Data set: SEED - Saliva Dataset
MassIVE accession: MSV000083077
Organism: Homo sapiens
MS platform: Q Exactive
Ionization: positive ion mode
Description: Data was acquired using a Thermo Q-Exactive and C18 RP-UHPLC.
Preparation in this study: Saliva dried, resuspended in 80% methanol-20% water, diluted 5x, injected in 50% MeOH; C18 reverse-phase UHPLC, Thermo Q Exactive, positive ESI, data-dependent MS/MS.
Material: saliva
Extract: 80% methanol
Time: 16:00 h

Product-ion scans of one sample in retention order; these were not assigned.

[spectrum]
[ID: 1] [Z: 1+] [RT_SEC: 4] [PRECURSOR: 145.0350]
|m/z|intensité|
|-----|-----|
|56.9651|4|
|84.9597|100|
|85.9631|2|
|97.0076|6|
|98.0598|2|
|99.0439|5|
|102.9701|30|
|120.9807|17|
|121.9661|6|
|122.0191|72|
|127.0387|1|
|134.0126|2|
|138.9912|2|
|145.0350|2|

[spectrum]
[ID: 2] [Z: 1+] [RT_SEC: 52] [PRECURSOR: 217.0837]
|m/z|intensité|
|-----|-----|
|56.9654|13|
|70.0657|14|
|84.9597|21|
|97.0554|15|
|98.9746|17|
|128.9505|25|
|134.0445|16|
|176.9715|37|
|194.9432|100|
|194.9829|20|
|217.0836|22|

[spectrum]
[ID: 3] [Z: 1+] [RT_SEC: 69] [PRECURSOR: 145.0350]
|m/z|intensité|
|-----|-----|
|56.9652|5|
|71.0494|2|
|84.0444|2|
|84.9597|100|
|85.9631|2|
|97.0076|7|
|98.0600|2|
|99.0440|5|
|102.9701|29|
|120.9807|15|
|121.9662|5|
|122.0191|86|
|127.0388|2|
|145.0353|2|

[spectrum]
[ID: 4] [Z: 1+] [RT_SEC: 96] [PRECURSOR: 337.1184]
|m/z|intensité|
|-----|-----|
|53.9081|2|
|70.0653|5|
|163.0272|14|
|176.9814|3|
|177.0447|3|
|189.0441|3|
|203.0586|4|
|207.0537|7|
|221.0690|5|
|247.0853|18|
|265.0955|6|
|291.1111|100|
|292.1148|4|
|297.7182|4|

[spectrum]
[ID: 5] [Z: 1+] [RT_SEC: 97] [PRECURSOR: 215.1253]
|m/z|intensité|
|-----|-----|
|56.9652|10|
|84.9594|17|
|111.0437|8|
|157.0263|33|
|158.9275|9|
|169.0541|5|
|176.9395|12|
|215.1254|100|

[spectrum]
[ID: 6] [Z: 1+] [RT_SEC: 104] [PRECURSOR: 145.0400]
|m/z|intensité|
|-----|-----|
|56.9652|4|
|84.9598|100|
|85.0284|2|
|85.9632|2|
|97.0075|7|
|98.0600|2|
|99.0441|4|
|102.9702|26|
|117.0698|4|
|120.9808|16|
|121.9661|4|
|122.0192|79|
|134.0123|2|
|138.9913|2|

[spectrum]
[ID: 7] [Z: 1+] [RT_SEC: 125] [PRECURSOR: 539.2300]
|m/z|intensité|
|-----|-----|
|70.0654|24|
|97.0285|37|
|275.1452|10|
|404.1949|6|
|539.2316|100|

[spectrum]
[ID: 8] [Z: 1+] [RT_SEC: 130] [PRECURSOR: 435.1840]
|m/z|intensité|
|-----|-----|
|62.0084|4|
|70.0655|26|
|233.0896|4|
|361.1465|27|
|435.1837|100|

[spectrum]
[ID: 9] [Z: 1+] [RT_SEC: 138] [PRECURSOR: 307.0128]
|m/z|intensité|
|-----|-----|
|55.9349|18|
|119.0491|26|
|124.0870|10|
|131.0492|26|
|132.0569|42|
|149.0594|9|
|184.0064|11|
|204.0429|16|
|240.0079|10|
|240.0330|13|
|241.0378|9|
|247.9764|100|
|265.9866|56|
|283.9974|41|

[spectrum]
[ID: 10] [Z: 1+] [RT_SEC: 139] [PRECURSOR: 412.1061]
|m/z|intensité|
|-----|-----|
|70.0655|7|
|112.8994|3|
|127.0387|4|
|138.0558|3|
|149.0601|14|
|174.8614|4|
|193.2431|3|
|204.1852|4|
|205.0174|13|
|223.0282|27|
|241.0382|100|
|259.0488|71|
|389.0908|7|
|407.1013|20|

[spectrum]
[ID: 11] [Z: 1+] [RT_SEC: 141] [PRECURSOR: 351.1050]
|m/z|intensité|
|-----|-----|
|70.0654|7|
|119.0011|3|
|163.0275|7|
|177.0434|10|
|207.0541|3|
|217.0758|2|
|221.0699|14|
|235.0839|2|
|247.0849|6|
|261.1001|17|
|279.1108|13|
|305.1265|100|
|306.1291|6|
|351.1051|92|

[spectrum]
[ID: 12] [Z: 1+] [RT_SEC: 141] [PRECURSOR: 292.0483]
|m/z|intensité|
|-----|-----|
|54.0742|3|
|56.9653|5|
|78.0221|3|
|91.0788|4|
|94.0107|4|
|114.0085|5|
|149.0598|8|
|150.1860|4|
|223.0270|31|
|241.0382|100|
|247.0567|7|
|259.0484|83|
|264.0537|4|
|270.0713|21|
